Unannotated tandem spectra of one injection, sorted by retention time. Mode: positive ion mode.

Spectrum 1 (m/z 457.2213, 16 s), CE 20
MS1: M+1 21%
# m/z	norm. int.
457.2158	100
305.0358	33
273.0964	33
273.0843	15
105.0675	15
137.0604	12
295.1841	12
233.1252	11
151.0677	11
205.1274	10
305.0495	10
264.0764	9
295.2972	9
334.1098	9

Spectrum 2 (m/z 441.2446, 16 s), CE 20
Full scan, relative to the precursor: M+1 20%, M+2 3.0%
# m/z	norm. int.
261.1775	100
203.0544	91
263.1923	37
289.0492	36
243.0311	33
400.1405	33
289.0222	29
201.0376	28
187.0358	27
318.0932	22
139.0383	21
261.1929	21
262.1928	20
191.0317	16

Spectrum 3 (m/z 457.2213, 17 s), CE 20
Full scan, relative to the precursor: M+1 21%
# m/z	norm. int.
457.2156	100
201.1507	34
305.0242	33
252.0363	26
105.0671	24
279.1926	22
163.0765	19
151.1492	19
241.0104	19
215.0408	16
139.1130	15
306.1014	12
331.1139	11
103.0298	11

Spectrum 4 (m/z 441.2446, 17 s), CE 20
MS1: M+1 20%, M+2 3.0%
# m/z	norm. int.
263.1914	100
203.0546	71
263.2066	39
287.1162	38
261.1747	36
290.0388	26
289.0899	24
279.1895	21
205.0565	17
289.0355	17
360.2498	17
116.1076	16
261.1946	15
305.0435	15

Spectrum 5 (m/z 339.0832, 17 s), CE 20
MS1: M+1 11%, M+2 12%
# m/z	norm. int.
145.0332	100
177.0543	67
278.1407	60
241.0374	50
161.0326	36
191.0826	31
107.0481	28
123.0549	28
258.0949	27
164.0722	24
148.0391	23
179.0418	21
139.1027	19
145.0172	19

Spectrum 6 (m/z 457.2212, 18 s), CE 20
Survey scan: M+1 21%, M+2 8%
# m/z	norm. int.
250.1094	100
457.2278	49
207.1199	17
107.0886	14
101.0409	12
142.0764	11
129.0898	11
241.0258	10
189.1522	9
271.1163	9
187.0334	9
259.0331	9
146.0080	8
107.0499	8

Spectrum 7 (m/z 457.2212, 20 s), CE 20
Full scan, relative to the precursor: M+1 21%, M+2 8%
# m/z	norm. int.
109.0597	100
299.0860	91
119.0850	87
287.1006	76
243.0223	74
161.0195	72
261.0346	72
287.0164	72
287.0452	67
133.0321	65
133.0961	65
242.1335	65
117.0955	59
241.0611	59

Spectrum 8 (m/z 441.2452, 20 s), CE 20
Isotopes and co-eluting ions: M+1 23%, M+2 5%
# m/z	norm. int.
175.1469	100
441.2496	92
261.1829	59
203.0491	32
290.0338	26
159.1193	24
212.1332	22
139.0691	20
109.0986	17
145.0584	17
229.1149	17
171.1204	15
204.1901	15
143.0851	15

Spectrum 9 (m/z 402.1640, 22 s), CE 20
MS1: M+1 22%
# m/z	norm. int.
240.1110	100
200.1191	31
244.1431	23
241.1152	16
226.1257	12
244.1238	9
226.1367	9
106.0677	6
149.1326	4
106.0618	3

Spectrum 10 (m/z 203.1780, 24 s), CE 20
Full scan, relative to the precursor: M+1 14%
# m/z	norm. int.
105.0734	100
119.0805	93
109.0958	90
108.0945	88
119.0902	76
106.0705	66
145.0900	66
105.0655	64
148.1188	63
174.0859	61
131.0826	47
140.0469	46
140.1376	41
147.1088	41

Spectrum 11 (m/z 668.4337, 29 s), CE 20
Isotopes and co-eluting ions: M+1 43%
# m/z	norm. int.
407.3309	100
453.3289	85
435.3079	81
334.2358	71
668.4276	60
205.1519	52
205.1649	46
618.4023	42
206.1551	41
174.1397	41
120.0957	37
135.1149	32
389.3067	31
159.1140	30

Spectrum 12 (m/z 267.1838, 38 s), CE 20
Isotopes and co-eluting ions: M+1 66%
# m/z	norm. int.
184.0955	100
183.0884	28
166.0619	19
185.1065	18
211.1215	17
107.0601	13
182.0880	10
167.0663	10
211.1317	8
168.0812	8
167.0758	6
169.0889	6
185.0944	5
212.1283	5

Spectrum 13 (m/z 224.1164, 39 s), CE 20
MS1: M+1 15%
# m/z	norm. int.
224.1132	100
106.0643	40
206.0809	19
131.0597	15
207.0886	15
208.0882	14
104.0461	11
183.0882	11
143.0583	11
119.0607	11
182.0839	11
104.0522	11
167.0632	8
121.0706	8

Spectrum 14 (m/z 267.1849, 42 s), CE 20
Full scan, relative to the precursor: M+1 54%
# m/z	norm. int.
184.0974	100
166.0625	68
167.0733	31
211.1197	27
185.1087	23
183.0963	18
184.8706	17
169.0882	10
253.1754	9
118.0439	8
185.0939	8
107.0595	6
168.0826	5
156.0810	5

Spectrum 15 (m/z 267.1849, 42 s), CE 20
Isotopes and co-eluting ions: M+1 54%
# m/z	norm. int.
184.0974	100
166.0642	50
183.0984	50
212.1180	49
211.1233	34
129.0605	33
185.1045	28
182.0786	17
167.0777	12
167.0682	11
183.0830	11
156.0816	8
196.1077	7
140.0619	7

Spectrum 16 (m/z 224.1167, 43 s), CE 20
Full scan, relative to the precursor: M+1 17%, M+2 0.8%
# m/z	norm. int.
224.1151	100
106.0641	25
104.0480	14
206.0804	10
208.0854	9
121.0717	9
131.0594	8
168.0616	8
183.0982	8
209.0965	8
205.0743	8
207.0962	6
222.1015	4
168.0706	4

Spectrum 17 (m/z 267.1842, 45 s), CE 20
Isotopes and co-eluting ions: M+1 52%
# m/z	norm. int.
184.0966	100
166.0631	89
183.0882	65
182.0833	50
211.1187	39
167.0694	27
210.1152	24
211.1285	23
185.1010	22
118.0633	19
169.0905	19
119.0710	13
154.0654	10
181.0718	8

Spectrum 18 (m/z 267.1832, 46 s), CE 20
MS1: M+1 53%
# m/z	norm. int.
166.0633	100
184.0986	57
167.0671	52
211.1221	45
183.0907	42
182.0802	25
185.0972	24
253.1643	19
182.0906	16
181.0709	15
140.0542	13
210.1187	11
168.0850	11
156.0795	10

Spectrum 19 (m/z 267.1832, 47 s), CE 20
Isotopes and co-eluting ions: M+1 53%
# m/z	norm. int.
166.0644	100
167.0733	68
184.1027	50
211.1263	46
183.0936	45
182.0800	33
211.1149	26
182.0880	19
267.1864	18
210.1079	16
184.0847	15
212.1225	15
210.1195	11
178.0856	11

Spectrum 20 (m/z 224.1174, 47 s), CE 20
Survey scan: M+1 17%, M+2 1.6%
# m/z	norm. int.
224.1154	100
131.0550	38
106.0654	27
207.0895	24
143.0597	18
208.0868	13
107.0727	12
179.0733	12
106.0590	11
180.0670	11
183.0967	10
104.0498	10
141.0402	9
167.0672	8

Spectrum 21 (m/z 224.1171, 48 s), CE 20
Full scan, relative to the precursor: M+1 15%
# m/z	norm. int.
124.0197	100
106.0637	75
208.0840	34
150.0196	31
206.0826	31
142.0598	29
122.0857	25
205.0836	24
104.0493	22
147.0938	21
192.0606	21
115.0531	18
149.0230	18
139.0523	16

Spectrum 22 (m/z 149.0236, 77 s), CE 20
# m/z	norm. int.
125.8039	100
149.0219	90
121.0337	30

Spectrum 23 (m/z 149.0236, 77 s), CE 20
# m/z	norm. int.
121.0286	100

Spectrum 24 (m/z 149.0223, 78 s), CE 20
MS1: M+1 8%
# m/z	norm. int.
125.0904	100
112.2371	91

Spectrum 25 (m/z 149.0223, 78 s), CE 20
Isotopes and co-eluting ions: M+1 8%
# m/z	norm. int.
108.9035	100

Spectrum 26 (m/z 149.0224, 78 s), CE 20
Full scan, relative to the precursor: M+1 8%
# m/z	norm. int.
137.0226	100

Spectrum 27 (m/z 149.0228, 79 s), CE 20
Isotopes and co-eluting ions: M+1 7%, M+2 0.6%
# m/z	norm. int.
108.2802	100

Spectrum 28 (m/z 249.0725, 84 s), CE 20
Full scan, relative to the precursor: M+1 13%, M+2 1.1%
# m/z	norm. int.
145.0282	100
173.0210	86
146.0370	16
158.1108	6
174.0167	5
155.0753	4
217.0523	3
173.9510	3
182.1224	3

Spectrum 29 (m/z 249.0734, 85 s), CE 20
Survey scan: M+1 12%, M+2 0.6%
# m/z	norm. int.
145.0241	100
173.0222	73
146.0290	11
173.0072	11
217.0484	7
174.0214	6
174.0327	4

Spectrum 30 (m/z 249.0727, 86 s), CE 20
# m/z	norm. int.
173.0191	100
145.0273	89
174.0248	13
123.0290	10
174.0138	4
145.0058	3

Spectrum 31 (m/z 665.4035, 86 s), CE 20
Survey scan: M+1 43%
# m/z	norm. int.
177.0508	100
435.3206	75
177.0599	71
195.0670	70
201.1675	68
445.1450	62
407.3215	59
231.1804	57
119.0856	53
436.3386	47
409.3112	46
327.2321	41
195.0478	41
453.3376	38

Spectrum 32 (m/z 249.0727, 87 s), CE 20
# m/z	norm. int.
145.0285	100
173.0186	97
173.0254	34
113.0413	17
174.0299	12
217.0535	11
144.9972	10

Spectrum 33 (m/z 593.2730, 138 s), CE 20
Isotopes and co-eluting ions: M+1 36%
# m/z	norm. int.
593.2738	100
533.2550	32
534.2626	10
533.2354	9
461.2419	7
460.2139	5
534.2341	5
508.2185	5
460.2436	4
505.2316	3
461.2051	3
446.2050	3
447.2099	3
462.2260	3

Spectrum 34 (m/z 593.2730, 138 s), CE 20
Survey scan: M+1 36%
# m/z	norm. int.
593.2730	100
533.2513	44
460.2277	15
534.2527	14
461.2411	7
461.2218	6
505.2257	5
535.2714	5
473.2343	5
446.2155	4
433.2343	4
460.1948	4
433.0787	4
447.2126	3

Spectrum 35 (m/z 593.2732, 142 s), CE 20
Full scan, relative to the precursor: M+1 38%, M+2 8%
# m/z	norm. int.
593.2750	100
533.2528	30
506.2058	8
461.2402	5
460.2219	5
534.2675	5
461.2234	5
505.2255	4
462.2370	4
534.2428	3
505.1993	3
535.2484	3
567.4611	2
447.2160	2

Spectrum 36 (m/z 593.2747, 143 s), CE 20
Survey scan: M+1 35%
# m/z	norm. int.
593.2755	100
533.2524	30
534.2642	13
460.2131	5
489.2496	4
447.2146	4
505.2141	4
462.2470	4
446.2053	3
434.2478	3
446.2339	3
460.2280	3
461.2368	3
474.2298	2

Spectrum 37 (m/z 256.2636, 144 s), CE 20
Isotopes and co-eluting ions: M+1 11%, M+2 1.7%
# m/z	norm. int.
238.1600	100
116.1054	62
197.1247	46

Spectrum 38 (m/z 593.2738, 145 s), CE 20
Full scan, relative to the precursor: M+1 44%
# m/z	norm. int.
593.2731	100
533.2463	36
534.2595	16
461.2244	7
461.2468	6
474.2459	4
386.3162	4
463.2399	4
460.2198	3
462.2489	2
473.2490	2
431.1949	2
152.0611	2
565.2894	2

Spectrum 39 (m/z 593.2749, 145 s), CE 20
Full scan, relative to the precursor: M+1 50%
# m/z	norm. int.
593.2737	100
533.2518	43
535.2700	15
534.2681	14
461.2161	11
433.2231	10
476.2617	9
460.2336	8
505.2235	7
548.5068	5
447.2179	5
459.2162	4
431.2087	4
576.2655	4

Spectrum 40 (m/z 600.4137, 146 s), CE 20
# m/z	norm. int.
133.1035	100
145.1006	100
181.1007	94
255.1727	92
171.1118	88
174.1656	88
157.1053	74
211.1334	71
169.0993	67
251.1648	65
173.1338	64
165.0948	61
199.1499	55
267.1744	54

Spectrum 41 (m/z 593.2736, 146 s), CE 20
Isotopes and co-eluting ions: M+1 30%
# m/z	norm. int.
593.2698	100
533.2502	40
461.2319	25
534.2751	12
534.2490	10
460.2132	8
460.2302	7
505.2565	6
462.2202	5
505.2251	5
505.2047	5
459.2037	4
477.2621	4
431.1935	4

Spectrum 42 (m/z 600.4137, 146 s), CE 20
# m/z	norm. int.
185.1315	100
171.1234	92
145.1037	91
199.1487	83
303.2096	72
119.0872	66
159.1166	64
157.0984	59
169.0995	58
247.1420	52
147.1163	49
131.0860	47
171.1128	47
219.1835	46

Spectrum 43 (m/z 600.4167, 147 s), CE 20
# m/z	norm. int.
119.0851	100
145.1038	83
209.1329	79
167.1047	57
292.1915	50
255.1712	44
149.1241	39
171.1192	38
121.0940	36
159.1179	35
135.1141	34
223.1485	34
157.1004	32
159.0839	32

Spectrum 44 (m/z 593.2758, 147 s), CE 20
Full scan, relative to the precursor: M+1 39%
# m/z	norm. int.
593.2747	100
533.2498	47
461.2298	13
460.2245	6
534.2479	6
534.2726	6
418.1740	5
447.2202	5
480.2703	4
224.1092	4
460.2474	4
432.1877	4
461.2490	4
446.2067	3

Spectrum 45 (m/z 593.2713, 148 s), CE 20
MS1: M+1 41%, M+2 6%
# m/z	norm. int.
593.2722	100
533.2536	89
533.2821	21
460.2291	12
534.2397	12
506.1963	11
534.2698	11
446.2323	6
534.2949	5
449.2283	5
536.2720	5
432.1651	4
431.1969	4
565.2532	3

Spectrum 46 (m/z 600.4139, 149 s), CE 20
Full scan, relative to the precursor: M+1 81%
# m/z	norm. int.
157.1021	100
221.1469	83
107.0851	69
159.1151	67
121.0996	65
242.1500	62
197.1405	61
171.1128	59
255.1733	53
233.1590	52
183.1128	50
172.1257	48
213.1340	46
133.0990	45

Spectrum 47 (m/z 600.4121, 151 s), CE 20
# m/z	norm. int.
121.1035	100
145.1007	80
312.2079	56
143.0860	54
171.1188	53
209.1352	50
157.0990	48
233.1517	48
107.0878	47
221.1557	45
352.2427	44
120.0758	43
109.0984	41
167.1063	39

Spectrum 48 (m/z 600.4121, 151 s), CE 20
# m/z	norm. int.
171.1114	100
157.1044	97
167.1087	82
145.1007	66
119.0875	56
133.1002	54
167.0974	48
183.1193	44
173.1322	42
233.1546	34
169.1012	34
185.1289	30
237.1594	27
201.1197	27

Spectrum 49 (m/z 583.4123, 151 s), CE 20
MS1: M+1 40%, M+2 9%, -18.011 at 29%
# m/z	norm. int.
157.0926	100
121.1047	89
301.1922	75
201.1212	67
253.1963	66
119.0856	59
184.0697	59
198.1324	57
157.1043	56
135.1205	55
203.1505	50
173.1214	49
169.1041	49
376.2650	49

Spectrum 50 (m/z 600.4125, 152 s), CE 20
# m/z	norm. int.
119.0892	100
173.1214	78
107.0885	77
167.1087	74
133.1013	71
185.1348	66
209.1321	64
211.1465	63
255.1724	62
145.0976	62
107.0782	62
157.0998	61
143.0762	59
113.0939	55

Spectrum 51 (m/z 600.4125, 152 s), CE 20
# m/z	norm. int.
157.1021	100
121.0999	87
204.1436	84
183.1159	76
145.1040	74
119.0845	74
107.0853	62
173.1320	62
167.1086	59
209.1385	55
131.0830	54
145.0970	51
212.1617	49
255.1755	48

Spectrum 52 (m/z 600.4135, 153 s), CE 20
# m/z	norm. int.
119.0893	100
167.1079	86
157.0997	76
159.1167	69
145.1034	67
133.1022	58
185.1333	56
211.1503	56
171.1162	56
121.0994	54
183.1150	53
131.0847	48
292.2033	47
209.1311	46

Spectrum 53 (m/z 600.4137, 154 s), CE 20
# m/z	norm. int.
121.1035	100
157.1035	98
107.0859	97
167.1080	86
197.1295	84
171.1183	83
145.1007	79
221.1525	57
183.1167	54
170.1050	53
198.1307	53
185.1355	52
209.1257	51
233.1443	48

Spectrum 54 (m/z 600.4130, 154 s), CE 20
# m/z	norm. int.
121.1008	100
107.0849	71
133.1011	67
157.1015	66
159.1185	66
145.1072	65
223.1474	63
167.1062	62
137.1000	58
209.1293	52
197.1312	47
109.1041	46
173.1324	46
143.0842	41

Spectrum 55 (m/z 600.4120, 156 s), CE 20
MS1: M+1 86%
# m/z	norm. int.
121.1014	100
221.1559	94
159.1158	80
221.1413	70
119.0872	68
143.0866	64
145.1014	61
147.1151	56
107.0875	53
209.1334	51
185.1295	49
195.1147	49
223.1539	46
105.0709	44

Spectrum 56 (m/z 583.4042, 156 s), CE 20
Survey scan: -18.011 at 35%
# m/z	norm. int.
119.0851	100
157.0982	60
196.1208	58
565.4042	49
207.1055	44
583.4047	43
159.1146	33
145.1024	25
109.0966	24
239.1680	24
230.1327	22
123.1112	20
217.1578	19
209.1253	18

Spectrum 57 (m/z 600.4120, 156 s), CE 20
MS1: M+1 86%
# m/z	norm. int.
159.1137	100
167.1015	100
171.1191	93
157.1019	92
173.1312	90
105.0683	85
221.1576	82
229.1624	81
233.1577	77
281.1916	71
233.1445	70
325.1823	65
185.1281	64
145.1023	62

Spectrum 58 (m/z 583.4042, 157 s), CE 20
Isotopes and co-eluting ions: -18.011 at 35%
# m/z	norm. int.
541.3832	100
583.4093	59
129.0689	54
173.1387	39
145.1024	39
197.1343	29
159.1142	27
203.1460	26
143.0881	26
193.1114	25
164.1425	25
199.1494	24
165.0699	23
137.0960	23

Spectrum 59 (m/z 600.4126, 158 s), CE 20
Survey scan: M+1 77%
# m/z	norm. int.
145.1036	100
183.1422	88
135.0784	80
171.1186	78
248.1567	50
151.0762	45
251.1767	42
197.1298	40
149.1299	40
143.0869	40
221.1545	38
181.1017	37
119.0834	37
352.2380	34

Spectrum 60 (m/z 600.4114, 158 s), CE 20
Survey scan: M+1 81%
# m/z	norm. int.
221.1548	100
170.1091	62
107.0857	62
133.1022	32
153.0881	30
167.1033	26
233.1545	25
303.1877	25
119.0825	25
147.1205	24
237.1677	23
159.1178	22
252.9678	22
274.1766	21

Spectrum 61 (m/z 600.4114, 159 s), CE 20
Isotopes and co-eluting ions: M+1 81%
# m/z	norm. int.
171.1098	100
189.1587	57
185.1386	52
221.1535	51
183.1185	48
107.0829	44
145.1041	43
157.1036	43
209.1308	41
160.1157	38
144.0477	38
244.1732	37
352.2471	37
105.0727	37

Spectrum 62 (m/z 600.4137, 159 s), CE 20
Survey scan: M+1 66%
# m/z	norm. int.
145.1005	100
221.1541	66
125.0499	66
157.1022	51
119.0848	46
149.0902	40
299.1976	36
521.3347	36
173.1329	33
146.1082	28
237.1619	27
199.1459	27
183.1023	27
191.1415	25

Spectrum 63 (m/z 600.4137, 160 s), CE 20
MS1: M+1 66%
# m/z	norm. int.
145.1025	100
365.2459	84
473.3437	81
221.1559	77
165.0899	68
171.1143	64
157.1051	61
174.1031	60
159.1147	56
197.1276	55
107.0889	54
212.1468	54
230.1546	53
373.2393	46

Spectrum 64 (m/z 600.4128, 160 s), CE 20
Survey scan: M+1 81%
# m/z	norm. int.
171.1162	100
157.0999	68
145.1034	58
221.1590	55
211.1465	51
266.1689	51
234.1696	36
167.1049	33
233.1579	33
131.0877	32
107.0859	31
224.1457	28
169.1005	28
195.1197	27

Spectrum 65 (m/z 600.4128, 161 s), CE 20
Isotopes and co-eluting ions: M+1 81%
# m/z	norm. int.
105.0707	100
221.1558	86
185.1330	70
183.1179	69
213.1547	68
159.1199	65
121.1007	62
171.1177	58
145.1038	58
157.1002	58
169.1003	50
109.0960	49
173.1326	45
133.1116	41

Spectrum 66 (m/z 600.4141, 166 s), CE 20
# m/z	norm. int.
221.1543	100
249.1554	73
157.1024	47
107.0845	35
197.1335	33
297.1822	32
197.1183	32
133.0997	31
155.1102	30
159.1193	29
119.0841	29
121.1012	28
183.1149	28
209.1272	28

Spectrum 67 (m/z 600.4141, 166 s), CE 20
# m/z	norm. int.
221.1577	100
197.1204	69
159.1194	49
119.0863	45
207.1206	43
145.1033	42
131.0848	38
507.3147	38
157.0994	34
197.0902	34
221.1352	30
105.0679	28
165.0919	26
173.1296	26

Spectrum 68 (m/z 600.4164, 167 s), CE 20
# m/z	norm. int.
221.1497	100
260.1693	88
147.1161	77
145.1000	60
287.1880	56
181.1216	51
520.3563	50
107.0816	48
119.0849	45
286.1851	42
143.0821	35
455.2115	34
159.1167	33
157.0995	31

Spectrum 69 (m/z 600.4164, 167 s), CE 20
# m/z	norm. int.
221.1574	100
145.1001	55
175.1089	46
223.1390	45
165.0851	32
157.1010	29
121.1022	27
159.1113	27
119.0847	26
171.1106	26
185.1285	25
198.1281	25
221.1353	23
109.1007	22

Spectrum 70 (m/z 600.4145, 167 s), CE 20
# m/z	norm. int.
221.1517	100
520.3667	40
145.1012	32
222.1574	30
203.1419	28
165.0893	28
171.1168	24
147.0831	20
433.8481	20
173.1407	19
159.1162	18
160.1226	18
149.0963	18
121.1035	17

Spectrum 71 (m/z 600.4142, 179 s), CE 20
# m/z	norm. int.
108.0852	100
221.1427	89
221.1576	85
147.1113	66
165.0892	63
375.2769	59
235.1492	56
157.0978	36
145.1030	32
119.0852	32
133.1005	31
197.1331	30
105.0696	28
161.0946	27

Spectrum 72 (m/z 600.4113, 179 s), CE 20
# m/z	norm. int.
221.1570	100
163.1020	40
200.1283	39
203.1458	22
298.1817	21
119.0838	20
181.1207	20
165.0897	19
121.0964	18
260.1680	18
160.0884	17
160.1221	16
145.0992	15
159.1150	14

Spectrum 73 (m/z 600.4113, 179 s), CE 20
# m/z	norm. int.
221.1561	100
145.1044	49
277.1833	46
165.0964	42
119.0821	39
157.0993	33
133.1000	31
183.1167	30
209.1570	30
125.0553	28
163.1121	28
274.1626	24
221.1431	23
197.1327	22

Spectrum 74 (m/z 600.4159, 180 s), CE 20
# m/z	norm. int.
221.1539	100
149.0904	46
165.0886	45
119.0865	34
181.1230	33
215.1413	32
203.1505	29
171.1146	28
217.1014	27
183.1135	25
209.1403	25
197.1306	24
109.0812	23
427.2690	23

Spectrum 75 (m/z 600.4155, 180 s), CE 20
# m/z	norm. int.
157.1023	100
221.1400	85
235.1508	48
145.1014	42
119.0888	39
163.1109	38
133.1015	34
159.1167	33
165.0947	32
147.0779	31
224.1386	30
211.1501	30
221.1567	29
224.1510	29

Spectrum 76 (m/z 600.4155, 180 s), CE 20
# m/z	norm. int.
221.1557	100
160.0865	68
157.0960	62
145.1027	57
197.0845	56
121.0990	50
221.1409	46
155.1038	44
427.2809	42
173.1221	41
245.1399	39
187.1139	38
165.0885	36
158.0916	36

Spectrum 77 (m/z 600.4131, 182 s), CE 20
# m/z	norm. int.
221.1546	100
165.0923	69
211.1458	55
119.0866	54
159.1172	47
264.1735	44
145.0976	43
171.1212	42
165.0833	40
145.1059	38
131.0878	37
157.0917	33
238.2718	30
195.1111	30

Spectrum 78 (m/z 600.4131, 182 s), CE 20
# m/z	norm. int.
221.1517	100
157.1012	45
145.1033	42
165.0916	37
201.1209	30
159.1187	30
133.1025	28
107.0855	27
332.2432	25
234.1464	23
281.1880	22
109.1017	21
135.1198	21
309.2011	20

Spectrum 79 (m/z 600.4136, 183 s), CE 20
# m/z	norm. int.
221.1547	100
165.0921	86
119.0839	54
145.1004	52
221.1412	35
193.1226	34
159.1165	33
520.3575	30
181.1097	29
352.2303	29
203.1462	26
155.1100	26
222.1479	25
511.3757	25

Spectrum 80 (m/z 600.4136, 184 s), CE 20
# m/z	norm. int.
221.1513	100
203.1437	45
157.0981	37
182.1090	33
183.1182	32
165.0909	29
214.1266	28
209.1291	27
119.0864	27
223.1177	25
133.1038	25
159.1152	25
147.0834	23
195.1106	22

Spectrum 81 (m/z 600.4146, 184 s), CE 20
# m/z	norm. int.
221.1556	100
165.0943	46
203.1458	26
219.1081	25
145.1044	23
171.1264	22
157.1020	21
185.1303	21
155.0813	21
107.0883	20
143.0899	20
199.1497	16
508.3155	16
159.1199	16

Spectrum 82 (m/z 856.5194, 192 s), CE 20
# m/z	norm. int.
335.2593	100
613.4777	33
614.5452	29
595.4636	25
261.2219	25
856.5294	21
561.2814	18
561.2590	17
614.4877	17
333.2426	16
336.2640	15
261.2075	10
317.2515	10
393.2946	10

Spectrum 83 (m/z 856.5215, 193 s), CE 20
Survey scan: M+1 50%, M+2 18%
# m/z	norm. int.
335.2619	100
261.2203	50
259.1968	45
335.2423	43
337.2727	32
561.2819	31
595.4842	28
595.4545	27
561.2544	24
336.2520	21
613.4630	21
147.1187	20
613.4943	19
614.4805	18

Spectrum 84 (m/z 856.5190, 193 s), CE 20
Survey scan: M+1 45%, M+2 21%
# m/z	norm. int.
335.2510	100
595.4742	83
335.2648	64
613.4889	46
596.4789	34
261.2209	32
561.2681	29
336.2678	27
243.2095	26
856.5266	21
613.4686	21
336.2528	21
124.1177	20
389.2617	18

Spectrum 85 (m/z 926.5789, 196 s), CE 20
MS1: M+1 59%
# m/z	norm. int.
585.4499	100
152.1395	73
335.2536	60
307.2328	59
567.4541	47
586.4511	43
309.2439	42
241.1530	39
335.2699	23
336.2576	22
693.4952	19
333.2777	17
163.1470	16
215.1786	16

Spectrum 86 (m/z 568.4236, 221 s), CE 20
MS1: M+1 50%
# m/z	norm. int.
117.0662	100
133.0995	89
145.1024	85
147.1166	80
161.0907	68
568.4206	52
131.0868	46
211.1542	41
245.1332	32
289.1876	31
105.0742	31
199.1481	30
159.1221	27
155.0799	26

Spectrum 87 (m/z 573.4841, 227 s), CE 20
# m/z	norm. int.
111.0354	100
539.4377	73
539.4135	53
129.0526	51
111.0436	43
135.1216	35
573.4919	34
357.2575	31
109.1049	29
211.2120	25
540.4441	24
329.2325	24
330.2370	23
163.1531	22

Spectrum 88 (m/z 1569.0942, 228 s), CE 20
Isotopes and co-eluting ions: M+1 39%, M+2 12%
# m/z	norm. int.
613.4792	100
792.5577	61
614.4822	53
793.5630	49
335.2563	39
595.4694	17
336.2610	13
615.4835	12
794.5632	11
337.2698	11
333.2419	9
596.4759	8
259.2049	5
261.2199	4

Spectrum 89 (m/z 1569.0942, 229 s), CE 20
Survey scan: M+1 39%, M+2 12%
# m/z	norm. int.
613.4791	100
792.5602	75
793.5601	58
614.4856	57
335.2564	43
595.4688	18
794.5555	15
615.4808	15
337.2709	13
336.2615	12
333.2371	8
615.5087	5
596.4656	5
261.2220	5

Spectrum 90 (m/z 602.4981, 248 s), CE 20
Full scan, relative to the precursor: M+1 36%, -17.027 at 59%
# m/z	norm. int.
357.2592	100
567.4476	94
109.1016	90
111.0412	84
129.0540	83
331.2481	57
567.4749	50
111.0471	41
568.4641	32
239.2291	30
386.2763	30
385.2852	26
129.0459	25
183.1775	20

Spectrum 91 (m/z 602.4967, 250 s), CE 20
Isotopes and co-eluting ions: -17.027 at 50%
# m/z	norm. int.
129.0498	100
567.4517	60
111.0457	47
385.3040	45
329.2315	43
151.1376	33
111.0375	31
385.2704	31
112.0481	26
357.2600	24
413.3281	20
567.4805	18
155.1441	15
226.1650	15

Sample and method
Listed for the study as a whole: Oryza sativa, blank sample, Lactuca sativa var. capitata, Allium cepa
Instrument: Waters Xevo G2 Q-Tof
This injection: tissue: calyx; organism: Fragaria x ananassa
Study: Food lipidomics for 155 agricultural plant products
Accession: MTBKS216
